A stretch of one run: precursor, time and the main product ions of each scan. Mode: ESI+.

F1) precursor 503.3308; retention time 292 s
503.3337 100
456.2116 18
453.2669 17
423.2428 15
81.9860 14
439.9381 14
271.1020 12
273.2933 12
279.2308 12
380.7832 11
444.7707 11
500.9977 11
337.2408 11
123.1155 10

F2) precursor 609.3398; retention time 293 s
609.3359 100
550.3160 17
179.0213 12
554.4377 12
541.0951 12
307.0964 11
553.2675 11
420.3181 10
310.8644 10
355.0691 10
407.0489 10
354.0841 9
357.2017 9
292.2101 9

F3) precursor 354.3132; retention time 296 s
331.3036 100
332.3012 32
313.2950 31
77.0043 14
114.0787 11
113.0826 11
333.3149 10
197.1062 9
99.0622 9
79.0237 8
127.0959 8
287.2404 8
257.2315 8
275.8839 8

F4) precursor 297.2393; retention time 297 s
297.2396 100
98.1030 15
281.2538 11
123.1144 10
210.0829 9
255.1697 9
131.8361 9
98.9869 8
151.1099 8
230.8615 8

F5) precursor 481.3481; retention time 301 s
481.3495 100
479.3697 23
339.2519 21
479.3229 11
431.3407 10
462.3313 10
407.3421 9
465.3693 9
362.9255 8
425.2935 8
147.1166 8
351.2953 8
109.0943 7
461.3758 7

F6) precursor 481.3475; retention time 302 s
481.3513 100
339.2456 20
479.3718 13
479.3271 9
317.2494 7
167.1429 6
281.2166 5
437.3822 5
479.2999 5
223.2801 5
193.1964 5
281.2508 5
363.2235 5
179.1431 5

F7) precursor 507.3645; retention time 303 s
507.3604 100
339.2490 69
505.3418 29
227.1233 19
340.2555 17
504.3380 17
505.4293 15
373.2241 14
385.1661 14
80.9481 14
82.9444 14
359.2981 14
153.0931 13
309.2047 13

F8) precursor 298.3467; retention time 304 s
298.3449 100
121.0984 10
87.0810 8
165.1376 7
257.2473 6
96.9230 5
137.1282 3
279.2358 3
265.2564 3

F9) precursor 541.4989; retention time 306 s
541.5029 100
499.3184 12
127.0956 10
523.7213 10
525.2881 9
321.0699 8
357.1695 8
425.2989 8
260.1612 8
298.2435 8
141.1190 8
360.1888 8
393.2003 7
539.2748 7

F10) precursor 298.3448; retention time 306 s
298.3440 100
164.0503 4
219.7653 4
275.1453 4
192.9788 4
205.1924 4
278.7430 4
191.1440 3
284.0156 3
141.1298 3

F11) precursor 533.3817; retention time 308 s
533.3826 100
531.3647 43
339.2510 29
499.3828 24
531.3211 14
511.3176 13
293.2117 12
98.9836 11
226.1856 11
242.8510 11
338.2376 10
137.0541 10
189.1530 10
395.2766 10

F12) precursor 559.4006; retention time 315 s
559.3997 100
557.3753 44
263.2362 36
245.2234 33
95.0854 26
197.1612 19
307.2622 19
339.2381 16
441.3983 16
187.1451 15
543.4699 15
93.0670 13
97.0965 13
438.3344 13

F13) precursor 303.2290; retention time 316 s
303.2272 100
216.0915 14
251.0925 10
283.1537 6

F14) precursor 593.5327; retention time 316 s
593.5334 100
575.5195 20
576.5313 19
279.2316 12
577.5182 7
493.4434 7
359.2603 7
509.4502 6
81.0702 6
196.0284 6
245.2167 6
215.1851 5
137.1316 5
328.1509 5

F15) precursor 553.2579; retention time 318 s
553.2527 100
550.6246 50
551.6294 18
551.3177 16
361.2229 14
373.2469 12
505.3679 11
149.0597 10
99.0827 10
235.1688 10
519.4034 10
251.0935 9
319.2165 9
391.2464 9

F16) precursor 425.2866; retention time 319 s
425.2841 100
125.0994 10
387.3184 9
247.2030 8
400.2766 8
315.1575 8
294.8786 7
409.3953 7
242.8463 7
423.2881 6
197.1405 5
366.2061 5
133.0984 5
207.1638 5

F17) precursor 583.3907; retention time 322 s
583.3915 100
361.2300 55
581.5570 51
354.3745 50
119.0835 46
439.1458 38
511.4106 38
581.3610 38
387.2177 38
526.4760 36
139.1152 34
286.1365 34
289.2535 33
398.3029 33

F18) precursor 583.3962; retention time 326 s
583.3901 100
565.3832 77
299.1320 49
566.3854 37
544.3732 20
361.2404 18
431.3159 17
288.1385 17
289.9977 17
580.4297 16
114.0654 14
230.9907 14
301.0467 13
558.3472 13

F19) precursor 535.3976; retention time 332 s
255.1538 100
535.4013 90
519.4059 20
420.2398 15
363.1771 15
491.3376 13
327.0943 11
165.1108 11
309.1986 11
283.1880 10
490.6891 10
307.2524 10
113.0593 10
281.1779 10

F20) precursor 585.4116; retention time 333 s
361.2315 100
585.4066 70
362.2382 22
305.1680 14
181.1622 7
299.1406 6
179.1387 6
306.1740 6
287.1583 5
569.2613 5
363.2461 5
562.3137 5
579.2208 5
568.4136 4

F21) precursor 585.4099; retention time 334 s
585.4133 100
361.2310 78
305.1722 55
362.2328 36
299.1324 26
287.1583 25
583.2780 22
325.2154 17
337.2304 16
111.8582 14
541.3282 11
471.1829 11
546.1876 11
161.1378 10

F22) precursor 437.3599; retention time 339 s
437.3588 100
349.1834 13
435.3670 13
85.1030 13
184.1326 12
213.9870 12
389.2286 11
219.1317 10
391.3586 10
184.0763 9
233.2281 8
402.3454 8
434.2874 8
381.1604 7

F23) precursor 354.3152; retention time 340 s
331.3048 100
313.2917 52
354.3170 38
332.3069 27
117.0723 24
295.2817 13
314.2982 13
113.0789 12
131.0889 12
103.0584 10
125.0937 8
78.0055 8
349.3161 8
247.1020 7

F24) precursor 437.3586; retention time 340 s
437.3586 100
435.3003 24
184.0710 11
259.2467 10
265.1151 10
435.1855 9
390.7964 9
354.0726 8
364.1822 8
391.3546 8
245.1915 7
155.0681 7
80.9476 7
184.8885 7

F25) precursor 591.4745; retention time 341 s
588.5512 100
589.4429 55
575.4410 43
589.5549 38
559.4788 35
185.1158 34
577.4700 32
167.1062 31
85.0646 27
277.1399 27
339.2513 27
161.1358 26
397.1677 25
391.3495 24

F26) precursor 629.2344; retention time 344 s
331.0999 100
355.0720 81
371.1034 77
223.0649 55
357.0707 51
343.1047 31
373.0989 31
224.0630 25
297.0861 24
356.0774 20
429.0688 19
391.2979 18
331.1632 17
429.1012 17

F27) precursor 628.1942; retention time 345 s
371.0995 100
223.0629 75
355.0696 67
372.1019 34
445.1182 29
356.0665 27
373.1002 26
285.0090 26
297.0805 23
281.0529 21
357.0694 19
224.0637 16
207.0332 14
430.0900 14

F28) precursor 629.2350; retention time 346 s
331.1013 100
629.2344 34
343.1039 28
332.1067 19
344.1109 9
355.0687 7
371.0951 7
372.1002 5
299.1134 4
332.0615 4
615.4500 3
627.4582 3
373.0976 3
224.0620 3

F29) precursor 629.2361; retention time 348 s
331.1013 100
343.1014 50
629.2349 49
332.1032 20
344.1140 7
371.0994 4
285.0064 4
296.1344 3

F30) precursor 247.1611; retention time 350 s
124.0858 100
189.1128 11
148.0846 11
125.0850 10
247.1624 9
162.1066 8
96.9436 8
107.9662 7
124.0146 7
165.1142 7
124.0538 6
215.0743 5
204.1190 4
237.8846 4

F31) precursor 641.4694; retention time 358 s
641.4711 100
362.2288 21
361.2386 17
591.4288 11
301.8934 10
601.9736 10
312.7758 10
356.8647 10
392.3033 10
508.6857 10
164.9880 9
359.2021 9
361.3277 9
277.1320 8

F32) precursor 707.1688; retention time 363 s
707.1729 100
355.0718 13
356.0681 6
644.0052 6
80.9470 5
240.0980 5
184.8889 5
371.8362 4
373.1057 4
301.0574 4
283.8388 4
266.8068 4
413.7383 4
206.8923 4

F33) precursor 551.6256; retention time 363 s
296.2453 100
323.2025 86
300.8070 84
80.9462 77
296.3264 77
380.1711 75
184.8907 73
456.3514 73
283.2742 70
269.2584 68
420.8654 64
216.9161 61
247.9482 61
433.1020 61

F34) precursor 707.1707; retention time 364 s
707.1696 100
373.0954 4
356.0681 3
447.1104 3
299.0751 3
448.1183 2
342.0113 2
372.1008 2
432.0764 2
355.0718 1
704.4603 1
445.1220 1
371.1020 1
359.0336 1

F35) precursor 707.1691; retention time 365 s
707.1698 100
356.0688 3
373.1014 3
447.1138 2
225.0601 2
431.0906 2
355.0667 2
357.0670 2
299.0734 2
376.0998 2
374.0886 1
267.9988 1
371.0972 1
359.0241 1

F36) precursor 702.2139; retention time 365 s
355.0727 100
371.0984 60
429.0871 39
356.0701 37
223.0658 34
281.0484 32
372.1015 31
297.0801 29
559.5236 24
359.0313 22
357.0684 21
446.1216 21
430.0936 21
341.0184 21

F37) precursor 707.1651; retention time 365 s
707.1687 100
372.0962 8
225.0670 8
431.0897 7
446.1247 6
80.9487 6
356.0607 6
375.1087 6
577.3718 4
357.0699 4
373.1175 4
285.0065 4
223.0631 4
358.0720 4

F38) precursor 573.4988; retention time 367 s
573.5031 100
141.1283 15
275.8794 13
571.4368 12
571.3015 11
369.1725 10
567.2371 10
414.9147 10
185.1382 10
456.8929 9
258.8120 9
297.8298 9
553.2931 9
147.9647 8

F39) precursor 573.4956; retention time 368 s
573.4980 100
80.9448 20
189.1488 13
302.8020 13
517.4896 12
455.6838 12
138.9592 12
303.8299 12
571.2426 12
135.1182 10
511.9455 10
219.8559 9
342.7614 9
258.0038 9

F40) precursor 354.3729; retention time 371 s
284.2973 100
209.1545 52
312.1569 46
207.1375 42
227.1316 42
250.9610 42
80.9472 35
216.9170 35
293.0010 31

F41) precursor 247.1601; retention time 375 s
124.0852 100
206.1378 18
148.0851 12
205.9632 7
118.9661 6
125.0644 5
165.1130 5
219.9251 3

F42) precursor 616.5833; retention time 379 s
540.0024 100
616.5778 77
558.0566 43
219.0092 37
250.9098 33
227.9373 33
381.7888 33
259.1615 28
283.8347 28
311.9457 28
497.9764 27
455.9728 27
613.5012 27
190.8978 25

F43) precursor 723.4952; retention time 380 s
685.4348 100
686.4435 32
663.4626 13
608.3942 9
664.4567 8
496.2595 7
687.4567 6
495.2537 5
681.3215 5
688.7585 5
296.9743 5
551.3395 5
664.4945 5
234.0902 5

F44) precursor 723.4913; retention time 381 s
685.4390 100
686.4398 25
663.4573 15
664.4612 8
607.4088 7
608.3997 6
552.3314 5
551.3336 5
687.4338 5
495.2740 5
190.9020 4
721.4960 3

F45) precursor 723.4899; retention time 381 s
685.4387 100
686.4442 30
663.4513 18
664.4604 13
607.4038 12
551.3355 6
495.2620 6
687.4435 5
439.2006 5
608.3952 5
663.3890 3
435.8782 3
552.3472 3
685.3242 3

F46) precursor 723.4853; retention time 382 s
685.4379 100
686.4428 36
663.4556 22
607.3904 14
551.3275 10
664.4619 7
687.4501 6
439.1998 6
608.3889 5
552.3301 5
440.2029 3
609.3896 3

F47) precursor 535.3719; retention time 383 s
282.2749 100
299.3054 42
471.3813 13
426.8023 12
206.8951 12
198.8581 11
300.3079 11
433.9280 10
367.9997 10
373.9854 10
283.2867 9
397.1482 9
419.1712 9
165.9219 9

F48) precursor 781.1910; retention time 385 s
781.1894 100
355.0737 11
373.0867 7
124.0870 6
357.0648 5
359.0287 5
141.0752 4
371.1017 4
356.0623 4
372.1053 4
447.1099 4
551.3517 3
114.0670 3
342.0081 3

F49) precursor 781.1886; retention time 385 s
781.1890 100
373.0951 7
357.0695 6
372.1048 6
371.1047 6
355.0662 5
356.0643 4
223.0620 4
299.0746 3
446.1174 3
445.1240 2
360.0295 2
447.1145 2
429.0845 2

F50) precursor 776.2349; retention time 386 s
371.0974 100
355.0694 93
503.0992 42
299.0615 39
445.1170 39
372.1033 37
297.0836 32
223.0624 32
359.0258 32
429.0858 30
446.1186 29
356.0687 28
357.0696 23
341.0171 21

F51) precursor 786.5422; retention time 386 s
783.1893 100
784.1879 76
124.0868 22
782.1808 5
80.9452 4
184.0743 4

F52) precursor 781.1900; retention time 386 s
781.1884 100
372.1024 6
299.0621 5
357.0661 4
447.1143 4
358.0628 4
356.0699 4
373.0993 4
371.0972 4
446.1286 3
504.1209 3
431.0905 3
430.0871 3
359.0251 3

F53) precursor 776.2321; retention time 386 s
355.0672 100
371.0992 96
429.0861 78
223.0607 72
445.1201 71
357.0690 60
299.0601 57
281.0514 53
285.0114 39
356.0690 32
266.9989 29
372.1008 27
447.1068 24
297.0829 22

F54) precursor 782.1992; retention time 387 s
124.0849 100
184.0727 46
223.0663 41
372.1080 38
446.1290 37
762.5765 36
780.2440 34
607.3884 30
451.9261 30
101.0722 28
411.7793 28
549.7073 28
341.0672 27
376.3143 27

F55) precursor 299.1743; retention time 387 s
235.9515 100
177.0108 74
162.0272 72
297.2995 70
113.0217 52

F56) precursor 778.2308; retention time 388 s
371.0948 100
445.1266 66
373.0901 63
446.1049 59
256.8274 58
410.7847 58
745.1890 53
372.1022 52
503.1046 51
544.7468 49
408.9939 48
223.0626 47
167.0530 46
374.0971 46

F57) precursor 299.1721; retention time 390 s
258.0316 100
257.2695 85
151.1483 77
183.0582 77
253.1803 69
283.1795 64
257.9533 62
254.0635 54

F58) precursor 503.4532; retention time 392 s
503.4524 100
501.3774 27
82.9450 24
257.1151 13
217.0411 13
252.8656 11
278.8077 10
195.9457 10
399.2002 9
149.0406 9
153.0244 9
178.9931 9
408.8413 9
173.9981 8

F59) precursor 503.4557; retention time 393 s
503.4564 100
138.9078 21
133.9901 16
82.9450 15
165.9282 13
224.9695 13
399.1986 13
107.9646 12
300.7938 12
298.9703 11
387.2594 11
460.3958 11
465.3117 11
151.0724 10

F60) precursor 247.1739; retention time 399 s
124.0855 100
125.0890 15
206.1348 12
148.0831 10
165.1083 6
82.0653 5
117.9570 5
245.0898 5
107.9665 5
189.1098 5
177.1294 4
165.9585 4
235.8911 3
190.1152 3

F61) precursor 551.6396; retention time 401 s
282.2730 100
319.8864 58
80.9466 54
497.3870 48
458.1505 42
548.6083 38
283.1663 31
318.9812 30
218.9203 29
298.3421 29
351.9181 29
254.8241 28
299.3033 28
549.3480 28

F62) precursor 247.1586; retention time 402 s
124.0864 100
80.9467 13
206.1390 8
125.0884 7
148.0859 6
141.9796 5

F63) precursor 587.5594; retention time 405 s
299.1379 100
300.1436 42
335.8847 30
250.8911 24
183.9939 22
296.3239 21
474.9084 21
82.9435 19
218.9197 19
415.3061 19
200.8576 19
235.1302 19
248.8603 19
373.2308 19

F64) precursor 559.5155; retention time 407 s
559.5162 100
197.0805 11
217.0355 11
503.3738 11
257.9480 10
313.9760 10
443.2567 10
521.3747 10
279.8778 10
327.3392 8
168.9708 8
304.8671 8
334.9717 8
363.2744 7

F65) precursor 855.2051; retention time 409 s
855.2067 100
355.0713 17
372.0999 11
356.0723 10
447.1161 9
430.0915 7
374.0949 6
357.0616 6
223.0571 6
371.1052 6
429.0907 5
373.0972 5
445.1284 5
343.0146 5

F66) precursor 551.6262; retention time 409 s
551.6341 100
437.1909 17
549.6669 14
358.9911 12
285.2408 12
466.3279 11
298.3486 11
298.8101 10
316.1317 10
216.9188 10
426.9738 10
249.0462 9
267.1434 9
549.3697 8

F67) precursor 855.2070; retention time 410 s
855.2087 100
355.0702 19
372.1027 18
297.0798 13
373.0946 11
371.1050 10
429.1013 8
357.0695 7
356.0706 7
431.0884 5
446.1313 5
341.0119 5
285.0107 4
223.0611 4

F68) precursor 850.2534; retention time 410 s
371.1005 100
355.0681 84
281.0509 41
356.0652 40
372.1000 30
341.0188 24
429.0869 23
299.0626 23
373.1030 23
445.1146 22
223.0631 21
446.1176 15
415.0540 14
431.0931 12

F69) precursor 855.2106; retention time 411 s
855.2065 100
355.0710 13
371.1031 12
372.1028 12
357.0677 9
356.0717 9
445.1245 9
430.0924 8
447.1152 8
374.0941 6
373.1011 6
358.0670 6
375.0964 5
80.9489 5

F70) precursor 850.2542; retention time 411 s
371.0985 100
355.0700 85
223.0615 47
445.1237 47
341.0184 34
356.0648 34
429.0910 34
372.0970 29
266.9994 24
430.0851 22
281.0509 19
239.0883 18
285.0044 17
357.0748 16

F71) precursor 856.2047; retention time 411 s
856.2077 100
301.0666 13
854.1266 12
357.0620 11
339.9379 9
842.3812 9
355.0742 8
358.0812 8
666.9709 8
372.1013 8
480.6858 8
512.9937 8
240.0931 7
445.1386 7

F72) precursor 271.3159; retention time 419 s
186.2235 100
271.3148 93
254.2466 73
83.0254 33
174.9877 24
240.1873 24
159.9757 22
188.9070 20
190.9689 20
161.9815 15

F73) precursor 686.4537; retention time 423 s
686.4472 100
476.9646 16
683.7524 16
175.0300 13
569.1035 13
630.9367 12
504.3117 11
567.3777 11
669.2408 11
509.2398 10
528.6865 10
240.1103 10
272.9731 10
323.1175 10

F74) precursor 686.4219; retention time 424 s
684.4459 100
284.2725 91
101.0723 89
666.9746 87
502.9201 85
371.1121 81
150.9277 77
353.0044 77
508.9225 77
82.9437 74
610.4283 74
481.2355 72
412.9759 70
446.9858 70

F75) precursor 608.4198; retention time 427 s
608.4201 100
421.3200 14
286.8382 12
343.2092 12
183.9967 11
524.0948 10
562.9999 10
601.9733 10
307.1046 10
441.1066 10
495.2870 10
140.8959 9
396.8995 9
312.9298 9

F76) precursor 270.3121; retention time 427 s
270.3132 100
225.0334 10
186.2278 8
133.9678 7
83.0884 6
82.9439 6
208.8833 4

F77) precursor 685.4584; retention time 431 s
570.3798 100
449.2874 69
280.8434 57
299.1405 56
407.7618 53
226.9524 51
335.3025 50
569.3899 50
200.8707 47
341.8130 47
437.0481 47
433.0761 46
498.9845 46
364.9870 44

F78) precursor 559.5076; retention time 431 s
425.0128 100
310.9692 83
164.9067 69
359.1480 69
499.0508 66
107.9561 57
80.9475 53
132.9895 52
523.1750 50
123.9432 48
259.1283 48
320.8679 48
525.7509 47
396.7094 45

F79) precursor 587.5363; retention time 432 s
299.1340 100
529.0378 79
347.9111 63
585.4529 62
585.5880 61
164.9241 59
461.0153 54
436.2997 51
448.9485 51
400.7378 48
453.1889 48
421.8748 45
429.2993 44
284.9059 42

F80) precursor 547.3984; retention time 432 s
545.3983 100
80.9479 98
193.0126 78
216.9258 62
380.8021 49
305.1217 46
520.3555 44
514.3616 42
208.8201 41
190.9200 40
82.9506 38
228.8859 34
239.1929 34
229.0582 33

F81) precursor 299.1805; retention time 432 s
299.1843 100
255.2841 10
164.7949 9
253.1726 9
253.1168 9
80.9480 7
253.0479 7
256.9668 6
240.2201 6
297.2858 5

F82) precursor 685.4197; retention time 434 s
223.0721 100
512.1898 98
287.1782 79
175.0367 77
264.9350 75
151.1480 71
255.1403 71
129.9404 67
297.2707 67
403.9923 67
189.0514 62
293.1269 60
536.7619 60
633.1517 60

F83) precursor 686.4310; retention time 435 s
456.6851 100
683.5182 100
347.3109 89
235.9111 82
288.9282 77
428.8145 75
518.7454 75
82.9403 70
570.3922 70
254.1469 68
505.0490 68
538.5995 64
643.4653 64
123.0370 61

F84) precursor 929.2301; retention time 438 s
929.2246 100
355.0714 18
445.1176 13
372.1017 10
448.1128 8
446.1166 8
371.1019 7
376.9354 7
447.1179 7
326.9669 7
356.0727 6
433.0938 6
591.8638 6
624.7994 6

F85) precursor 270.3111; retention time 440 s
270.3132 100
186.2201 19
204.9926 5
232.9767 5

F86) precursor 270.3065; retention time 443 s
221.9208 100
186.2233 82
230.1102 80
142.9769 67
243.2521 53

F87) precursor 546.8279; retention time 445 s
80.9473 100
298.3463 92
283.8471 83
493.9672 83
107.9627 81
296.3261 73
177.9812 71
344.8747 69
116.9229 67
311.1369 65
447.3993 60
196.9932 58
482.2695 56
264.1414 54

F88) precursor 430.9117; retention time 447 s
226.9505 100
90.9764 19
429.3080 15
429.2262 12
182.8935 9
361.0131 8
222.9748 7
229.0133 7
294.8616 7
336.0442 7
387.8797 6
307.0182 6

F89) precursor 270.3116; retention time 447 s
270.3152 100
186.2207 18
254.1387 4

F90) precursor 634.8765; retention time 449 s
226.9510 100
158.9620 53
430.9154 50
362.9169 44
90.9764 23
294.9382 12
362.9894 11
283.2637 10
201.0960 9
430.7915 9
304.7888 8
428.8533 8
503.1946 8
283.2289 8

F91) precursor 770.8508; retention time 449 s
226.9511 100
498.9059 39
430.9094 21
158.9635 16
294.9348 15
566.8937 9
647.1060 9
362.9341 8
305.8906 8
291.8969 7
306.8937 7
685.7332 7
702.8560 7
318.9865 6

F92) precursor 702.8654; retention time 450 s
226.9503 100
430.9103 68
158.9654 23
362.9261 19
498.9113 12
90.9722 11
690.6409 11
459.0179 10
431.9161 10
129.1008 9
661.3503 8
280.8935 8
124.0414 8
251.9428 8

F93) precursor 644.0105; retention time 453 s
644.0132 100
161.9679 12
444.7658 12
206.9322 12
295.7783 12
385.8056 12
451.7584 11
587.6851 11
140.9160 11
330.1807 11
267.1330 10
175.9659 9
312.8568 9
558.6886 9

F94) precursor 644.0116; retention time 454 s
644.0105 100
295.8732 11
290.9225 10
605.1580 10
351.7673 9
614.8218 9
288.0740 9
200.8663 8
499.7016 8
593.1768 7
120.0790 6
607.6155 6
214.9152 5
534.9723 5

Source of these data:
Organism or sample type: Homo sapiens
MS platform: maXis
Preparation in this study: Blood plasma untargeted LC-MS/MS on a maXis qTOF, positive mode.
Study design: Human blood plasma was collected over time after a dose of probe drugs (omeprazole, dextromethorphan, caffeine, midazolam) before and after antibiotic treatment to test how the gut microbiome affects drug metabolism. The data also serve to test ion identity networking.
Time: 030 min after dosing
Treatment: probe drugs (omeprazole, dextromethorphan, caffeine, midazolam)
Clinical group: before antibiotics
Method: LC-MS/MS positive mode maXis
Material: blood plasma
Title: INN - Drug Metabolism Blood
MassIVE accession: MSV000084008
